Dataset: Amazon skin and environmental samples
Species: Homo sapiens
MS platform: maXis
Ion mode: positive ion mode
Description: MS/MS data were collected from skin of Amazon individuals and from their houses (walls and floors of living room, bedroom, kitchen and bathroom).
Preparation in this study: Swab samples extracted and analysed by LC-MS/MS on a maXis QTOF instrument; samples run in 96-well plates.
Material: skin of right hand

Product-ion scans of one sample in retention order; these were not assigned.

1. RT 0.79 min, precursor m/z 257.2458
|| m/z || Int. ||
|| 257.249 || 100 ||
|| 255.044 || 36 ||
|| 241.104 || 42 ||
|| 239.119 || 40 ||
|| 239.068 || 41 ||
|| 230.995 || 35 ||
|| 226.051 || 38 ||
|| 217.032 || 42 ||
|| 201.013 || 43 ||
|| 197.106 || 34 ||
|| 188.074 || 37 ||
|| 187.085 || 37 ||
|| 183.100 || 34 ||
|| 178.979 || 41 ||
|| 167.085 || 41 ||
|| 166.092 || 37 ||
|| 139.049 || 33 ||
|| 137.031 || 37 ||
|| 125.019 || 37 ||
|| 111.084 || 34 ||
|| 101.064 || 37 ||
|| 87.043 || 36 ||

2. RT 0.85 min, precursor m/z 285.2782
|| m/z || Int. ||
|| 285.276 || 100 ||
|| 266.050 || 14 ||
|| 249.116 || 17 ||
|| 248.163 || 15 ||
|| 242.997 || 13 ||
|| 226.060 || 17 ||
|| 225.108 || 22 ||
|| 209.115 || 13 ||
|| 203.020 || 15 ||
|| 200.104 || 16 ||
|| 183.098 || 15 ||
|| 178.963 || 18 ||
|| 177.056 || 13 ||
|| 159.989 || 16 ||
|| 157.084 || 25 ||
|| 111.080 || 14 ||
|| 109.102 || 14 ||
|| 99.120 || 15 ||
|| 97.104 || 14 ||
|| 97.065 || 14 ||
|| 93.081 || 13 ||
|| 89.060 || 23 ||

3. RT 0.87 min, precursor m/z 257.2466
|| m/z || Int. ||
|| 257.251 || 100 ||
|| 239.102 || 17 ||
|| 233.039 || 18 ||
|| 225.036 || 17 ||
|| 223.069 || 17 ||
|| 220.221 || 20 ||
|| 207.073 || 16 ||
|| 204.109 || 18 ||
|| 201.185 || 16 ||
|| 199.129 || 20 ||
|| 198.037 || 17 ||
|| 197.081 || 20 ||
|| 197.042 || 20 ||
|| 170.048 || 16 ||
|| 141.087 || 17 ||
|| 128.029 || 16 ||
|| 113.964 || 16 ||
|| 113.132 || 22 ||
|| 109.098 || 20 ||
|| 85.101 || 16 ||
|| 83.090 || 17 ||
|| 76.039 || 16 ||

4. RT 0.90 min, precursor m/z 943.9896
|| m/z || Int. ||
|| 943.996 || 100 ||
|| 930.079 || 22 ||
|| 768.201 || 36 ||
|| 751.029 || 26 ||
|| 707.038 || 22 ||
|| 618.991 || 26 ||
|| 544.934 || 23 ||
|| 544.693 || 26 ||
|| 535.995 || 25 ||
|| 509.102 || 23 ||
|| 501.151 || 23 ||
|| 393.003 || 24 ||
|| 365.100 || 25 ||
|| 329.160 || 36 ||
|| 307.149 || 22 ||
|| 284.989 || 25 ||
|| 281.133 || 42 ||
|| 274.064 || 25 ||
|| 268.139 || 28 ||
|| 265.140 || 22 ||
|| 228.118 || 22 ||
|| 195.057 || 22 ||

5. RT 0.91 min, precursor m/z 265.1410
|| m/z || Int. ||
|| 265.139 || 100 ||
|| 263.123 || 20 ||
|| 248.063 || 21 ||
|| 247.116 || 18 ||
|| 231.143 || 26 ||
|| 219.037 || 21 ||
|| 209.035 || 17 ||
|| 207.100 || 26 ||
|| 207.074 || 16 ||
|| 205.121 || 20 ||
|| 184.997 || 24 ||
|| 183.037 || 18 ||
|| 167.115 || 29 ||
|| 163.112 || 17 ||
|| 160.087 || 19 ||
|| 159.078 || 16 ||
|| 157.084 || 27 ||
|| 151.116 || 16 ||
|| 139.052 || 16 ||
|| 132.105 || 16 ||
|| 130.091 || 17 ||
|| 95.089 || 21 ||

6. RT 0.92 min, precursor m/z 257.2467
|| m/z || Int. ||
|| 257.245 || 100 ||
|| 253.076 || 22 ||
|| 250.130 || 23 ||
|| 215.153 || 23 ||
|| 215.074 || 21 ||
|| 213.009 || 27 ||
|| 199.062 || 21 ||
|| 198.154 || 23 ||
|| 190.064 || 27 ||
|| 181.159 || 27 ||
|| 181.119 || 22 ||
|| 180.095 || 24 ||
|| 173.155 || 22 ||
|| 165.086 || 26 ||
|| 164.989 || 22 ||
|| 163.072 || 21 ||
|| 157.083 || 37 ||
|| 123.048 || 23 ||
|| 121.098 || 22 ||
|| 117.093 || 22 ||
|| 101.058 || 25 ||
|| 89.060 || 21 ||

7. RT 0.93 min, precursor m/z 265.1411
|| m/z || Int. ||
|| 265.140 || 100 ||
|| 263.117 || 22 ||
|| 249.153 || 25 ||
|| 241.064 || 23 ||
|| 239.151 || 22 ||
|| 222.155 || 26 ||
|| 219.134 || 22 ||
|| 210.974 || 23 ||
|| 194.100 || 23 ||
|| 186.089 || 25 ||
|| 183.101 || 23 ||
|| 182.036 || 27 ||
|| 177.061 || 24 ||
|| 166.086 || 26 ||
|| 161.138 || 28 ||
|| 149.082 || 23 ||
|| 132.100 || 28 ||
|| 122.062 || 21 ||
|| 121.104 || 22 ||
|| 99.081 || 24 ||
|| 97.106 || 22 ||
|| 85.104 || 25 ||

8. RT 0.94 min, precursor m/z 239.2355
|| m/z || Int. ||
|| 222.042 || 52 ||
|| 219.075 || 75 ||
|| 217.970 || 49 ||
|| 205.087 || 60 ||
|| 198.035 || 58 ||
|| 195.127 || 76 ||
|| 178.047 || 58 ||
|| 145.099 || 56 ||
|| 136.069 || 54 ||
|| 126.055 || 70 ||
|| 123.128 || 56 ||
|| 122.062 || 58 ||
|| 109.101 || 70 ||
|| 109.031 || 56 ||
|| 103.076 || 66 ||
|| 99.114 || 87 ||
|| 99.079 || 66 ||
|| 97.106 || 52 ||
|| 95.086 || 100 ||
|| 83.085 || 64 ||
|| 81.073 || 60 ||
|| 80.960 || 58 ||

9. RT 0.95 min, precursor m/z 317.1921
|| m/z || Int. ||
|| 315.194 || 15 ||
|| 301.096 || 15 ||
|| 300.196 || 12 ||
|| 288.028 || 14 ||
|| 277.220 || 18 ||
|| 274.067 || 14 ||
|| 274.038 || 13 ||
|| 273.084 || 15 ||
|| 259.060 || 13 ||
|| 258.989 || 14 ||
|| 257.239 || 13 ||
|| 246.984 || 12 ||
|| 226.951 || 14 ||
|| 194.056 || 12 ||
|| 184.114 || 18 ||
|| 183.097 || 25 ||
|| 172.118 || 16 ||
|| 171.112 || 17 ||
|| 165.100 || 12 ||
|| 157.084 || 100 ||
|| 139.075 || 14 ||
|| 139.038 || 14 ||

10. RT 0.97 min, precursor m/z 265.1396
|| m/z || Int. ||
|| 265.141 || 100 ||
|| 249.059 || 15 ||
|| 246.060 || 15 ||
|| 245.106 || 13 ||
|| 237.062 || 12 ||
|| 231.091 || 13 ||
|| 231.004 || 14 ||
|| 230.131 || 13 ||
|| 207.061 || 15 ||
|| 205.033 || 14 ||
|| 191.056 || 13 ||
|| 186.121 || 12 ||
|| 186.081 || 17 ||
|| 185.003 || 13 ||
|| 183.096 || 12 ||
|| 158.074 || 12 ||
|| 143.106 || 14 ||
|| 135.102 || 13 ||
|| 135.083 || 15 ||
|| 115.037 || 12 ||
|| 113.068 || 15 ||
|| 109.101 || 13 ||

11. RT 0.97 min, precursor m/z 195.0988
|| m/z || Int. ||
|| 195.096 || 100 ||
|| 187.072 || 43 ||
|| 178.126 || 41 ||
|| 174.058 || 49 ||
|| 173.042 || 45 ||
|| 172.990 || 31 ||
|| 169.962 || 38 ||
|| 167.082 || 42 ||
|| 154.984 || 44 ||
|| 153.942 || 40 ||
|| 153.085 || 37 ||
|| 153.065 || 43 ||
|| 153.048 || 32 ||
|| 153.011 || 37 ||
|| 151.096 || 34 ||
|| 137.057 || 40 ||
|| 135.097 || 34 ||
|| 135.044 || 33 ||
|| 132.092 || 54 ||
|| 126.951 || 66 ||
|| 116.959 || 29 ||
|| 98.978 || 29 ||

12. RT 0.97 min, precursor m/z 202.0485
|| m/z || Int. ||
|| 202.049 || 100 ||
|| 183.136 || 9 ||
|| 183.069 || 9 ||
|| 182.072 || 9 ||
|| 177.978 || 12 ||
|| 169.082 || 9 ||
|| 167.105 || 10 ||
|| 162.071 || 9 ||
|| 144.967 || 11 ||
|| 141.054 || 11 ||
|| 139.075 || 10 ||
|| 137.129 || 10 ||
|| 132.101 || 9 ||
|| 129.099 || 9 ||
|| 125.132 || 10 ||
|| 125.061 || 9 ||
|| 118.084 || 11 ||
|| 115.005 || 10 ||
|| 114.053 || 9 ||
|| 106.040 || 10 ||
|| 91.054 || 9 ||
|| 87.034 || 11 ||

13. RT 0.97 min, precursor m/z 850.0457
|| m/z || Int. ||
|| 810.008 || 24 ||
|| 809.009 || 26 ||
|| 807.998 || 100 ||
|| 807.625 || 15 ||
|| 790.965 || 15 ||
|| 709.175 || 16 ||
|| 689.121 || 16 ||
|| 686.910 || 15 ||
|| 676.023 || 17 ||
|| 675.985 || 29 ||
|| 655.982 || 14 ||
|| 620.174 || 14 ||
|| 605.561 || 13 ||
|| 578.034 || 13 ||
|| 544.220 || 13 ||
|| 480.001 || 15 ||
|| 454.951 || 16 ||
|| 425.842 || 15 ||
|| 416.921 || 16 ||
|| 247.944 || 18 ||
|| 245.941 || 15 ||
|| 173.076 || 15 ||

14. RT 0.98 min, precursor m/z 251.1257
|| m/z || Int. ||
|| 251.122 || 100 ||
|| 232.945 || 33 ||
|| 205.016 || 38 ||
|| 187.143 || 40 ||
|| 183.099 || 34 ||
|| 179.019 || 34 ||
|| 169.007 || 32 ||
|| 167.069 || 32 ||
|| 166.086 || 30 ||
|| 158.061 || 32 ||
|| 154.078 || 57 ||
|| 152.078 || 33 ||
|| 151.113 || 36 ||
|| 145.111 || 43 ||
|| 145.068 || 42 ||
|| 145.005 || 31 ||
|| 140.003 || 36 ||
|| 139.049 || 46 ||
|| 136.067 || 46 ||
|| 117.090 || 39 ||
|| 115.079 || 32 ||
|| 111.080 || 37 ||

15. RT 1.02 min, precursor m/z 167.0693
|| m/z || Int. ||
|| 167.070 || 76 ||
|| 158.074 || 40 ||
|| 154.992 || 46 ||
|| 149.981 || 66 ||
|| 149.952 || 49 ||
|| 149.099 || 35 ||
|| 148.122 || 32 ||
|| 143.994 || 34 ||
|| 140.080 || 41 ||
|| 139.007 || 46 ||
|| 127.077 || 46 ||
|| 126.956 || 39 ||
|| 125.986 || 41 ||
|| 125.083 || 69 ||
|| 123.041 || 41 ||
|| 121.974 || 48 ||
|| 121.084 || 37 ||
|| 120.079 || 100 ||
|| 110.975 || 39 ||
|| 107.089 || 44 ||
|| 98.976 || 39 ||
|| 84.956 || 36 ||

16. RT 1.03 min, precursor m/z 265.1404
|| m/z || Int. ||
|| 265.141 || 100 ||
|| 248.062 || 15 ||
|| 237.061 || 15 ||
|| 229.173 || 15 ||
|| 225.032 || 14 ||
|| 223.134 || 14 ||
|| 219.134 || 15 ||
|| 219.060 || 27 ||
|| 205.936 || 16 ||
|| 205.086 || 33 ||
|| 197.028 || 15 ||
|| 190.086 || 15 ||
|| 189.095 || 18 ||
|| 182.086 || 15 ||
|| 180.010 || 16 ||
|| 168.088 || 15 ||
|| 154.085 || 14 ||
|| 139.108 || 23 ||
|| 133.034 || 20 ||
|| 132.101 || 14 ||
|| 128.986 || 18 ||
|| 99.118 || 18 ||

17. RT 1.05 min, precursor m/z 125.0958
|| m/z || Int. ||
|| 115.028 || 72 ||
|| 110.973 || 46 ||
|| 107.087 || 100 ||
|| 105.041 || 82 ||
|| 100.990 || 56 ||
|| 97.025 || 63 ||
|| 84.959 || 38 ||
|| 84.082 || 53 ||

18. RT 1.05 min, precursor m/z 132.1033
|| m/z || Int. ||
|| 132.101 || 100 ||
|| 124.069 || 17 ||
|| 120.995 || 22 ||
|| 116.071 || 24 ||
|| 115.966 || 26 ||
|| 115.075 || 30 ||
|| 115.007 || 28 ||
|| 114.092 || 33 ||
|| 114.068 || 23 ||
|| 113.962 || 24 ||
|| 113.059 || 58 ||
|| 109.042 || 33 ||
|| 105.070 || 44 ||
|| 97.069 || 32 ||
|| 91.042 || 27 ||
|| 86.096 || 62 ||

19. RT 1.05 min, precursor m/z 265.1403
|| m/z || Int. ||
|| 265.141 || 100 ||
|| 249.152 || 14 ||
|| 249.095 || 15 ||
|| 248.125 || 14 ||
|| 247.124 || 13 ||
|| 247.086 || 12 ||
|| 243.075 || 13 ||
|| 237.069 || 14 ||
|| 231.139 || 13 ||
|| 225.027 || 22 ||
|| 223.134 || 13 ||
|| 196.150 || 16 ||
|| 179.022 || 15 ||
|| 173.053 || 18 ||
|| 133.108 || 15 ||
|| 132.105 || 19 ||
|| 127.079 || 12 ||
|| 113.024 || 16 ||
|| 111.115 || 14 ||
|| 106.052 || 18 ||
|| 85.100 || 14 ||
|| 81.068 || 15 ||

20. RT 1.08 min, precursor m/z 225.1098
|| m/z || Int. ||
|| 225.109 || 100 ||
|| 213.067 || 15 ||
|| 207.153 || 17 ||
|| 207.131 || 24 ||
|| 207.099 || 13 ||
|| 197.081 || 15 ||
|| 192.130 || 14 ||
|| 191.136 || 14 ||
|| 185.043 || 15 ||
|| 183.074 || 20 ||
|| 179.075 || 16 ||
|| 171.146 || 17 ||
|| 169.126 || 15 ||
|| 162.055 || 17 ||
|| 158.081 || 16 ||
|| 142.959 || 16 ||
|| 141.956 || 16 ||
|| 141.089 || 14 ||
|| 129.027 || 16 ||
|| 99.048 || 21 ||
|| 97.970 || 16 ||
|| 81.035 || 14 ||

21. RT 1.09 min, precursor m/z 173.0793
|| m/z || Int. ||
|| 173.076 || 92 ||
|| 167.043 || 39 ||
|| 165.002 || 35 ||
|| 164.071 || 34 ||
|| 163.097 || 33 ||
|| 157.081 || 34 ||
|| 155.107 || 100 ||
|| 155.074 || 42 ||
|| 154.977 || 33 ||
|| 154.072 || 36 ||
|| 150.067 || 54 ||
|| 139.028 || 55 ||
|| 137.099 || 34 ||
|| 133.024 || 32 ||
|| 132.954 || 40 ||
|| 132.005 || 66 ||
|| 126.121 || 32 ||
|| 114.090 || 31 ||
|| 95.083 || 69 ||
|| 93.072 || 59 ||
|| 87.026 || 35 ||
|| 85.943 || 31 ||

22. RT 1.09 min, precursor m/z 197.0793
|| m/z || Int. ||
|| 197.076 || 100 ||
|| 187.091 || 25 ||
|| 186.906 || 25 ||
|| 185.793 || 32 ||
|| 181.120 || 29 ||
|| 180.082 || 26 ||
|| 179.107 || 23 ||
|| 167.980 || 21 ||
|| 159.083 || 26 ||
|| 157.999 || 22 ||
|| 157.080 || 25 ||
|| 156.060 || 30 ||
|| 152.073 || 30 ||
|| 147.064 || 32 ||
|| 145.050 || 33 ||
|| 137.106 || 22 ||
|| 136.072 || 23 ||
|| 129.104 || 34 ||
|| 127.921 || 35 ||
|| 126.953 || 25 ||
|| 116.069 || 22 ||
|| 110.015 || 33 ||

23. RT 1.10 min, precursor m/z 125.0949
|| m/z || Int. ||
|| 125.097 || 100 ||
|| 106.003 || 38 ||
|| 105.055 || 38 ||
|| 97.100 || 26 ||
|| 91.052 || 44 ||
|| 84.961 || 50 ||
|| 83.084 || 54 ||

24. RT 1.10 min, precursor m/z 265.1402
|| m/z || Int. ||
|| 265.139 || 100 ||
|| 263.126 || 11 ||
|| 251.071 || 12 ||
|| 249.225 || 11 ||
|| 249.140 || 11 ||
|| 246.143 || 12 ||
|| 234.988 || 12 ||
|| 225.077 || 12 ||
|| 223.041 || 11 ||
|| 207.098 || 24 ||
|| 207.064 || 15 ||
|| 206.036 || 15 ||
|| 199.062 || 14 ||
|| 185.027 || 12 ||
|| 181.022 || 16 ||
|| 177.162 || 13 ||
|| 141.037 || 11 ||
|| 139.047 || 12 ||
|| 135.083 || 18 ||
|| 133.105 || 15 ||
|| 109.040 || 14 ||
|| 83.084 || 14 ||

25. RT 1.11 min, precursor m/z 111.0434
|| m/z || Int. ||
|| 111.044 || 100 ||
|| 109.035 || 13 ||
|| 105.033 || 6 ||
|| 100.033 || 7 ||
|| 99.011 || 17 ||
|| 97.029 || 15 ||
|| 88.025 || 17 ||
|| 87.006 || 17 ||
|| 83.086 || 16 ||

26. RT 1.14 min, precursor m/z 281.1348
|| m/z || Int. ||
|| 281.133 || 100 ||
|| 265.166 || 43 ||
|| 265.137 || 44 ||
|| 264.098 || 44 ||
|| 263.162 || 38 ||
|| 253.009 || 37 ||
|| 237.193 || 40 ||
|| 223.131 || 42 ||
|| 221.021 || 38 ||
|| 210.065 || 47 ||
|| 205.195 || 43 ||
|| 201.078 || 40 ||
|| 192.086 || 49 ||
|| 191.068 || 56 ||
|| 188.065 || 36 ||
|| 157.083 || 38 ||
|| 152.046 || 55 ||
|| 143.108 || 44 ||
|| 129.025 || 35 ||
|| 109.100 || 41 ||
|| 89.059 || 44 ||
|| 82.948 || 58 ||

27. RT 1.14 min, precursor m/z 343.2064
|| m/z || Int. ||
|| 341.266 || 11 ||
|| 328.053 || 9 ||
|| 323.139 || 11 ||
|| 314.114 || 10 ||
|| 307.142 || 20 ||
|| 231.163 || 10 ||
|| 229.110 || 11 ||
|| 225.088 || 9 ||
|| 213.159 || 9 ||
|| 213.023 || 14 ||
|| 211.012 || 10 ||
|| 210.079 || 11 ||
|| 209.023 || 9 ||
|| 184.114 || 11 ||
|| 183.099 || 100 ||
|| 182.083 || 10 ||
|| 181.078 || 9 ||
|| 168.997 || 10 ||
|| 165.088 || 11 ||
|| 157.085 || 36 ||
|| 153.097 || 9 ||
|| 105.031 || 9 ||

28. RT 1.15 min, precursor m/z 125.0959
|| m/z || Int. ||
|| 125.093 || 100 ||
|| 107.084 || 36 ||
|| 84.959 || 29 ||
|| 83.023 || 29 ||
|| 81.078 || 18 ||
|| 81.015 || 25 ||

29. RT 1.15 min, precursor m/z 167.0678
|| m/z || Int. ||
|| 167.069 || 90 ||
|| 161.065 || 58 ||
|| 158.083 || 40 ||
|| 158.011 || 44 ||
|| 157.048 || 58 ||
|| 151.098 || 100 ||
|| 151.074 || 64 ||
|| 150.967 || 46 ||
|| 150.069 || 40 ||
|| 149.082 || 40 ||
|| 143.994 || 91 ||
|| 143.035 || 41 ||
|| 143.006 || 53 ||
|| 132.929 || 46 ||
|| 130.963 || 44 ||
|| 125.987 || 68 ||
|| 125.030 || 40 ||
|| 124.084 || 45 ||
|| 120.080 || 96 ||
|| 110.076 || 47 ||
|| 109.042 || 45 ||
|| 84.960 || 89 ||

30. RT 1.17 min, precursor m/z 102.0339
|| m/z || Int. ||
|| 88.022 || 27 ||
|| 84.969 || 40 ||
|| 79.019 || 100 ||

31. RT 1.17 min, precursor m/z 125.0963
|| m/z || Int. ||
|| 125.093 || 100 ||
|| 109.965 || 17 ||
|| 108.041 || 19 ||
|| 107.085 || 82 ||
|| 107.068 || 27 ||
|| 101.032 || 33 ||
|| 90.017 || 23 ||
|| 88.021 || 33 ||
|| 84.956 || 21 ||

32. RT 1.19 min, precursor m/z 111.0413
|| m/z || Int. ||
|| 111.045 || 100 ||
|| 97.033 || 38 ||
|| 88.023 || 41 ||
|| 82.022 || 39 ||

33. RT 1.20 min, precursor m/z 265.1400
|| m/z || Int. ||
|| 265.142 || 100 ||
|| 262.817 || 22 ||
|| 249.219 || 20 ||
|| 249.148 || 22 ||
|| 241.932 || 19 ||
|| 229.128 || 20 ||
|| 225.018 || 19 ||
|| 220.100 || 25 ||
|| 219.050 || 29 ||
|| 214.992 || 19 ||
|| 207.225 || 23 ||
|| 200.070 || 31 ||
|| 178.068 || 20 ||
|| 171.125 || 26 ||
|| 158.076 || 20 ||
|| 146.056 || 20 ||
|| 135.122 || 26 ||
|| 135.002 || 24 ||
|| 130.054 || 20 ||
|| 128.024 || 21 ||
|| 109.102 || 27 ||
|| 106.050 || 23 ||

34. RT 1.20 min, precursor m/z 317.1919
|| m/z || Int. ||
|| 315.179 || 11 ||
|| 292.237 || 8 ||
|| 275.227 || 9 ||
|| 247.046 || 9 ||
|| 227.041 || 8 ||
|| 209.058 || 8 ||
|| 201.118 || 13 ||
|| 194.988 || 15 ||
|| 191.035 || 11 ||
|| 188.074 || 10 ||
|| 183.139 || 12 ||
|| 183.098 || 20 ||
|| 181.084 || 10 ||
|| 172.097 || 8 ||
|| 170.042 || 8 ||
|| 165.045 || 9 ||
|| 158.087 || 9 ||
|| 157.084 || 100 ||
|| 140.047 || 11 ||
|| 130.965 || 11 ||
|| 106.048 || 9 ||
|| 93.072 || 8 ||

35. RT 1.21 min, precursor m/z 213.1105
|| m/z || Int. ||
|| 213.113 || 50 ||
|| 196.144 || 60 ||
|| 195.104 || 54 ||
|| 194.996 || 51 ||
|| 177.090 || 46 ||
|| 177.069 || 50 ||
|| 171.101 || 93 ||
|| 168.122 || 56 ||
|| 155.064 || 47 ||
|| 154.075 || 51 ||
|| 153.052 || 100 ||
|| 152.046 || 53 ||
|| 151.076 || 49 ||
|| 151.037 || 63 ||
|| 149.942 || 64 ||
|| 142.977 || 79 ||
|| 140.043 || 61 ||
|| 136.120 || 46 ||
|| 134.107 || 66 ||
|| 131.934 || 63 ||
|| 131.083 || 58 ||
|| 101.057 || 47 ||

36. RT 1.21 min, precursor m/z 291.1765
|| m/z || Int. ||
|| 279.076 || 15 ||
|| 273.179 || 12 ||
|| 265.146 || 11 ||
|| 256.083 || 19 ||
|| 251.093 || 13 ||
|| 250.250 || 14 ||
|| 223.098 || 12 ||
|| 213.113 || 12 ||
|| 213.087 || 11 ||
|| 211.005 || 11 ||
|| 208.044 || 12 ||
|| 196.094 || 14 ||
|| 187.142 || 11 ||
|| 181.078 || 12 ||
|| 175.077 || 11 ||
|| 171.011 || 13 ||
|| 165.060 || 12 ||
|| 158.089 || 20 ||
|| 157.082 || 100 ||
|| 153.089 || 13 ||
|| 139.035 || 11 ||
|| 136.113 || 18 ||

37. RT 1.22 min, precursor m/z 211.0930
|| m/z || Int. ||
|| 211.094 || 100 ||
|| 193.162 || 59 ||
|| 193.126 || 54 ||
|| 193.091 || 46 ||
|| 191.076 || 55 ||
|| 178.039 || 69 ||
|| 177.036 || 61 ||
|| 165.129 || 50 ||
|| 164.150 || 47 ||
|| 153.093 || 65 ||
|| 151.035 || 56 ||
|| 149.099 || 53 ||
|| 146.099 || 48 ||
|| 143.108 || 43 ||
|| 133.099 || 45 ||
|| 129.108 || 54 ||
|| 125.986 || 48 ||
|| 123.044 || 50 ||
|| 109.100 || 54 ||
|| 99.989 || 56 ||
|| 99.045 || 55 ||
|| 76.035 || 55 ||

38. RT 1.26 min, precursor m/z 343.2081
|| m/z || Int. ||
|| 341.159 || 22 ||
|| 328.180 || 20 ||
|| 323.153 || 22 ||
|| 303.113 || 20 ||
|| 297.023 || 24 ||
|| 251.021 || 26 ||
|| 239.093 || 23 ||
|| 236.041 || 20 ||
|| 229.073 || 27 ||
|| 209.086 || 52 ||
|| 208.102 || 32 ||
|| 205.078 || 20 ||
|| 192.983 || 26 ||
|| 184.101 || 33 ||
|| 183.098 || 100 ||
|| 181.022 || 26 ||
|| 174.037 || 21 ||
|| 173.045 || 21 ||
|| 158.086 || 23 ||
|| 157.083 || 35 ||
|| 156.110 || 29 ||
|| 130.045 || 23 ||

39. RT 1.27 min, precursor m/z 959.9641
|| m/z || Int. ||
|| 959.972 || 19 ||
|| 957.985 || 100 ||
|| 828.973 || 21 ||
|| 815.871 || 28 ||
|| 793.040 || 24 ||
|| 781.243 || 20 ||
|| 780.093 || 26 ||
|| 743.485 || 22 ||
|| 731.967 || 27 ||
|| 709.032 || 33 ||
|| 701.250 || 33 ||
|| 677.790 || 18 ||
|| 621.010 || 23 ||
|| 612.006 || 23 ||
|| 572.769 || 26 ||
|| 523.976 || 33 ||
|| 440.443 || 37 ||
|| 350.059 || 20 ||
|| 321.932 || 18 ||
|| 301.133 || 18 ||
|| 281.179 || 23 ||
|| 249.053 || 25 ||

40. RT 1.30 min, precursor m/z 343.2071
|| m/z || Int. ||
|| 325.211 || 22 ||
|| 310.215 || 24 ||
|| 298.067 || 18 ||
|| 290.083 || 20 ||
|| 258.116 || 25 ||
|| 249.147 || 20 ||
|| 243.102 || 16 ||
|| 242.152 || 30 ||
|| 213.107 || 18 ||
|| 205.115 || 17 ||
|| 199.022 || 20 ||
|| 193.157 || 17 ||
|| 188.139 || 17 ||
|| 184.101 || 27 ||
|| 183.098 || 100 ||
|| 182.086 || 17 ||
|| 181.052 || 18 ||
|| 173.076 || 19 ||
|| 171.099 || 19 ||
|| 163.074 || 18 ||
|| 157.082 || 32 ||
|| 140.106 || 18 ||

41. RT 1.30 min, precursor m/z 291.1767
|| m/z || Int. ||
|| 283.129 || 28 ||
|| 269.100 || 36 ||
|| 264.977 || 23 ||
|| 237.190 || 26 ||
|| 227.056 || 22 ||
|| 206.142 || 25 ||
|| 205.036 || 22 ||
|| 199.067 || 48 ||
|| 197.086 || 30 ||
|| 188.082 || 28 ||
|| 187.033 || 33 ||
|| 179.035 || 25 ||
|| 175.004 || 22 ||
|| 167.084 || 25 ||
|| 163.039 || 25 ||
|| 159.090 || 23 ||
|| 157.084 || 100 ||
|| 141.096 || 23 ||
|| 139.038 || 34 ||
|| 134.091 || 25 ||
|| 123.057 || 26 ||
|| 106.046 || 22 ||

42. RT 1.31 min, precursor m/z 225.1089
|| m/z || Int. ||
|| 225.109 || 100 ||
|| 210.149 || 18 ||
|| 209.153 || 33 ||
|| 207.133 || 34 ||
|| 206.050 || 18 ||
|| 184.014 || 19 ||
|| 183.100 || 33 ||
|| 182.959 || 18 ||
|| 165.124 || 24 ||
|| 153.094 || 19 ||
|| 151.113 || 19 ||
|| 144.957 || 20 ||
|| 141.959 || 18 ||
|| 139.044 || 17 ||
|| 127.111 || 35 ||
|| 122.104 || 19 ||
|| 121.097 || 19 ||
|| 114.092 || 19 ||
|| 111.048 || 18 ||
|| 95.087 || 21 ||
|| 95.050 || 19 ||
|| 93.069 || 25 ||

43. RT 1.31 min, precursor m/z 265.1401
|| m/z || Int. ||
|| 265.142 || 100 ||
|| 255.132 || 18 ||
|| 249.142 || 20 ||
|| 249.085 || 21 ||
|| 247.128 || 20 ||
|| 225.116 || 14 ||
|| 223.149 || 15 ||
|| 213.162 || 17 ||
|| 213.125 || 15 ||
|| 208.104 || 15 ||
|| 207.099 || 29 ||
|| 205.027 || 17 ||
|| 196.058 || 30 ||
|| 188.071 || 14 ||
|| 173.139 || 18 ||
|| 172.031 || 17 ||
|| 166.086 || 19 ||
|| 158.001 || 16 ||
|| 111.115 || 17 ||
|| 109.100 || 17 ||
|| 97.103 || 25 ||
|| 85.104 || 23 ||

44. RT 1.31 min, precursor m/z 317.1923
|| m/z || Int. ||
|| 301.161 || 9 ||
|| 301.085 || 9 ||
|| 292.999 || 10 ||
|| 289.064 || 9 ||
|| 275.055 || 9 ||
|| 261.047 || 11 ||
|| 258.084 || 11 ||
|| 249.125 || 13 ||
|| 248.153 || 11 ||
|| 246.118 || 11 ||
|| 231.058 || 9 ||
|| 223.146 || 10 ||
|| 211.069 || 9 ||
|| 207.096 || 11 ||
|| 183.099 || 30 ||
|| 166.099 || 9 ||
|| 158.089 || 10 ||
|| 157.083 || 100 ||
|| 141.056 || 9 ||
|| 133.016 || 11 ||
|| 123.081 || 17 ||
|| 109.106 || 11 ||

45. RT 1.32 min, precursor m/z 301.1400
|| m/z || Int. ||
|| 285.271 || 71 ||
|| 278.956 || 55 ||
|| 261.042 || 49 ||
|| 259.031 || 75 ||
|| 258.252 || 100 ||
|| 257.251 || 54 ||
|| 247.130 || 47 ||
|| 241.008 || 59 ||
|| 239.089 || 50 ||
|| 232.063 || 60 ||
|| 227.170 || 50 ||
|| 223.163 || 47 ||
|| 211.031 || 75 ||
|| 183.109 || 47 ||
|| 181.041 || 52 ||
|| 179.003 || 48 ||
|| 173.086 || 55 ||
|| 167.072 || 61 ||
|| 155.986 || 48 ||
|| 131.070 || 47 ||
|| 113.058 || 48 ||
|| 90.056 || 54 ||

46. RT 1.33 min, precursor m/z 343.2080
|| m/z || Int. ||
|| 337.201 || 33 ||
|| 328.075 || 19 ||
|| 299.098 || 19 ||
|| 255.091 || 28 ||
|| 254.082 || 24 ||
|| 254.000 || 19 ||
|| 227.038 || 19 ||
|| 223.095 || 19 ||
|| 217.973 || 22 ||
|| 211.095 || 18 ||
|| 210.030 || 22 ||
|| 209.022 || 27 ||
|| 200.875 || 19 ||
|| 191.054 || 19 ||
|| 184.105 || 46 ||
|| 183.126 || 18 ||
|| 183.100 || 100 ||
|| 177.162 || 21 ||
|| 175.114 || 22 ||
|| 163.072 || 28 ||
|| 158.084 || 20 ||
|| 157.082 || 19 ||

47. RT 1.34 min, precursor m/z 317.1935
|| m/z || Int. ||
|| 297.131 || 11 ||
|| 285.274 || 9 ||
|| 283.149 || 9 ||
|| 281.106 || 17 ||
|| 231.106 || 9 ||
|| 227.095 || 12 ||
|| 220.100 || 12 ||
|| 205.016 || 10 ||
|| 204.120 || 12 ||
|| 190.072 || 12 ||
|| 188.066 || 9 ||
|| 183.103 || 23 ||
|| 182.063 || 12 ||
|| 175.080 || 10 ||
|| 174.053 || 9 ||
|| 157.083 || 100 ||
|| 155.066 || 9 ||
|| 150.062 || 9 ||
|| 143.077 || 13 ||
|| 135.085 || 10 ||
|| 97.065 || 9 ||
|| 87.043 || 11 ||

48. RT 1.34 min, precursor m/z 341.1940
|| m/z || Int. ||
|| 308.142 || 17 ||
|| 301.150 || 27 ||
|| 298.081 || 18 ||
|| 270.962 || 28 ||
|| 263.165 || 23 ||
|| 261.224 || 20 ||
|| 258.027 || 18 ||
|| 235.079 || 19 ||
|| 219.142 || 20 ||
|| 215.036 || 17 ||
|| 209.115 || 19 ||
|| 207.070 || 17 ||
|| 206.102 || 36 ||
|| 205.095 || 16 ||
|| 183.098 || 100 ||
|| 181.105 || 20 ||
|| 175.075 || 24 ||
|| 165.129 || 17 ||
|| 165.058 || 18 ||
|| 158.088 || 25 ||
|| 157.081 || 28 ||
|| 151.108 || 18 ||

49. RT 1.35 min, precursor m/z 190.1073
|| m/z || Int. ||
|| 190.110 || 91 ||
|| 167.974 || 100 ||
|| 165.983 || 39 ||
|| 155.105 || 89 ||
|| 153.094 || 54 ||
|| 150.969 || 39 ||
|| 149.964 || 97 ||
|| 148.095 || 43 ||
|| 147.063 || 73 ||
|| 146.046 || 41 ||
|| 145.017 || 39 ||
|| 139.075 || 45 ||
|| 134.951 || 40 ||
|| 133.099 || 38 ||
|| 128.044 || 44 ||
|| 125.985 || 58 ||
|| 118.088 || 48 ||
|| 115.075 || 49 ||
|| 112.037 || 44 ||
|| 105.962 || 56 ||
|| 98.062 || 38 ||
|| 84.961 || 42 ||

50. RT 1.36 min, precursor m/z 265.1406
|| m/z || Int. ||
|| 265.141 || 100 ||
|| 248.134 || 24 ||
|| 229.040 || 23 ||
|| 223.050 || 28 ||
|| 216.072 || 25 ||
|| 207.059 || 21 ||
|| 206.027 || 29 ||
|| 205.036 || 25 ||
|| 193.088 || 25 ||
|| 187.093 || 22 ||
|| 185.050 || 33 ||
|| 178.086 || 22 ||
|| 170.966 || 34 ||
|| 155.044 || 26 ||
|| 147.066 || 22 ||
|| 140.047 || 24 ||
|| 127.074 || 22 ||
|| 109.102 || 21 ||
|| 99.116 || 38 ||
|| 95.089 || 27 ||
|| 85.104 || 23 ||
|| 82.022 || 22 ||

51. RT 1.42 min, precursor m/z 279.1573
|| m/z || Int. ||
|| 277.070 || 33 ||
|| 259.064 || 35 ||
|| 256.070 || 33 ||
|| 252.146 || 37 ||
|| 249.059 || 37 ||
|| 245.087 || 34 ||
|| 243.161 || 23 ||
|| 237.068 || 28 ||
|| 233.035 || 27 ||
|| 219.059 || 53 ||
|| 209.984 || 26 ||
|| 205.027 || 26 ||
|| 194.907 || 23 ||
|| 193.124 || 22 ||
|| 183.101 || 24 ||
|| 149.023 || 100 ||
|| 145.048 || 30 ||
|| 125.099 || 34 ||
|| 124.034 || 25 ||
|| 120.082 || 23 ||
|| 118.084 || 25 ||
|| 112.971 || 24 ||

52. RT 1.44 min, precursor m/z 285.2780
|| m/z || Int. ||
|| 285.277 || 100 ||
|| 267.160 || 16 ||
|| 263.101 || 13 ||
|| 261.012 || 13 ||
|| 255.161 || 15 ||
|| 251.068 || 12 ||
|| 239.065 || 12 ||
|| 234.102 || 12 ||
|| 183.098 || 13 ||
|| 183.034 || 16 ||
|| 182.035 || 12 ||
|| 181.997 || 12 ||
|| 167.141 || 12 ||
|| 159.130 || 12 ||
|| 143.120 || 15 ||
|| 139.148 || 13 ||
|| 127.147 || 12 ||
|| 125.061 || 14 ||
|| 111.117 || 14 ||
|| 109.106 || 15 ||
|| 93.072 || 15 ||
|| 85.099 || 14 ||

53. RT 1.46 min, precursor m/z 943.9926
|| m/z || Int. ||
|| 943.988 || 100 ||
|| 932.839 || 20 ||
|| 827.222 || 19 ||
|| 815.139 || 22 ||
|| 802.063 || 21 ||
|| 775.851 || 19 ||
|| 759.174 || 23 ||
|| 729.581 || 25 ||
|| 631.123 || 23 ||
|| 564.973 || 25 ||
|| 562.995 || 31 ||
|| 533.779 || 28 ||
|| 478.929 || 18 ||
|| 457.992 || 27 ||
|| 366.804 || 20 ||
|| 305.159 || 19 ||
|| 284.962 || 20 ||
|| 283.153 || 31 ||
|| 281.132 || 23 ||
|| 267.157 || 24 ||
|| 253.104 || 22 ||
|| 189.078 || 25 ||

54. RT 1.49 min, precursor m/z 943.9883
|| m/z || Int. ||
|| 943.993 || 100 ||
|| 924.992 || 17 ||
|| 889.988 || 14 ||
|| 825.925 || 14 ||
|| 789.081 || 19 ||
|| 766.152 || 14 ||
|| 741.096 || 14 ||
|| 738.998 || 17 ||
|| 732.112 || 20 ||
|| 684.026 || 17 ||
|| 677.938 || 16 ||
|| 651.574 || 15 ||
|| 630.045 || 16 ||
|| 629.142 || 15 ||
|| 618.516 || 18 ||
|| 613.936 || 15 ||
|| 596.956 || 16 ||
|| 502.534 || 18 ||
|| 404.483 || 23 ||
|| 375.159 || 14 ||
|| 322.996 || 13 ||
|| 312.879 || 19 ||

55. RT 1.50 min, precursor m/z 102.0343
|| m/z || Int. ||
|| 97.025 || 38 ||
|| 91.029 || 44 ||
|| 88.044 || 30 ||
|| 88.022 || 100 ||
|| 87.902 || 32 ||
|| 84.956 || 29 ||
|| 79.017 || 84 ||
|| 75.011 || 54 ||

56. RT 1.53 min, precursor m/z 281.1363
|| m/z || Int. ||
|| 281.134 || 100 ||
|| 263.085 || 34 ||
|| 261.150 || 34 ||
|| 249.059 || 35 ||
|| 247.136 || 32 ||
|| 234.041 || 32 ||
|| 226.033 || 32 ||
|| 221.113 || 32 ||
|| 221.073 || 36 ||
|| 207.099 || 36 ||
|| 207.031 || 39 ||
|| 202.125 || 35 ||
|| 200.090 || 31 ||
|| 191.060 || 37 ||
|| 183.136 || 41 ||
|| 181.112 || 39 ||
|| 181.089 || 40 ||
|| 168.057 || 31 ||
|| 162.091 || 31 ||
|| 149.023 || 51 ||
|| 137.092 || 32 ||
|| 120.082 || 36 ||

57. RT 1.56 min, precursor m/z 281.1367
|| m/z || Int. ||
|| 281.133 || 100 ||
|| 265.165 || 49 ||
|| 265.137 || 52 ||
|| 263.233 || 46 ||
|| 247.299 || 63 ||
|| 247.246 || 50 ||
|| 247.058 || 41 ||
|| 245.072 || 44 ||
|| 227.026 || 45 ||
|| 223.091 || 55 ||
|| 221.101 || 54 ||
|| 221.077 || 50 ||
|| 193.096 || 46 ||
|| 187.047 || 46 ||
|| 180.100 || 41 ||
|| 170.995 || 47 ||
|| 167.142 || 46 ||
|| 149.026 || 79 ||
|| 135.115 || 40 ||
|| 135.078 || 40 ||
|| 126.099 || 47 ||
|| 97.100 || 48 ||

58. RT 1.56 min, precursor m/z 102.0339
|| m/z || Int. ||
|| 92.010 || 47 ||
|| 91.023 || 76 ||
|| 88.024 || 74 ||
|| 83.086 || 84 ||
|| 79.023 || 100 ||
|| 78.037 || 78 ||

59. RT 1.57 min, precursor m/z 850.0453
|| m/z || Int. ||
|| 850.040 || 31 ||
|| 809.001 || 25 ||
|| 807.994 || 100 ||
|| 788.232 || 11 ||
|| 675.970 || 25 ||
|| 657.458 || 12 ||
|| 631.133 || 12 ||
|| 624.100 || 14 ||
|| 597.121 || 12 ||
|| 546.526 || 13 ||
|| 543.956 || 11 ||
|| 542.022 || 13 ||
|| 452.989 || 11 ||
|| 452.926 || 11 ||
|| 391.935 || 11 ||
|| 291.941 || 13 ||
|| 256.961 || 12 ||
|| 246.917 || 13 ||
|| 227.925 || 12 ||
|| 226.116 || 14 ||
|| 210.922 || 11 ||
|| 128.028 || 11 ||

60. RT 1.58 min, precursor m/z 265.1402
|| m/z || Int. ||
|| 265.141 || 100 ||
|| 249.142 || 25 ||
|| 247.138 || 33 ||
|| 243.043 || 18 ||
|| 241.048 || 29 ||
|| 238.064 || 26 ||
|| 219.139 || 18 ||
|| 219.048 || 23 ||
|| 207.100 || 32 ||
|| 200.061 || 18 ||
|| 199.081 || 20 ||
|| 193.088 || 19 ||
|| 179.107 || 21 ||
|| 167.066 || 25 ||
|| 161.006 || 23 ||
|| 143.103 || 26 ||
|| 138.017 || 19 ||
|| 132.102 || 20 ||
|| 126.063 || 20 ||
|| 119.050 || 26 ||
|| 109.106 || 22 ||
|| 103.054 || 19 ||
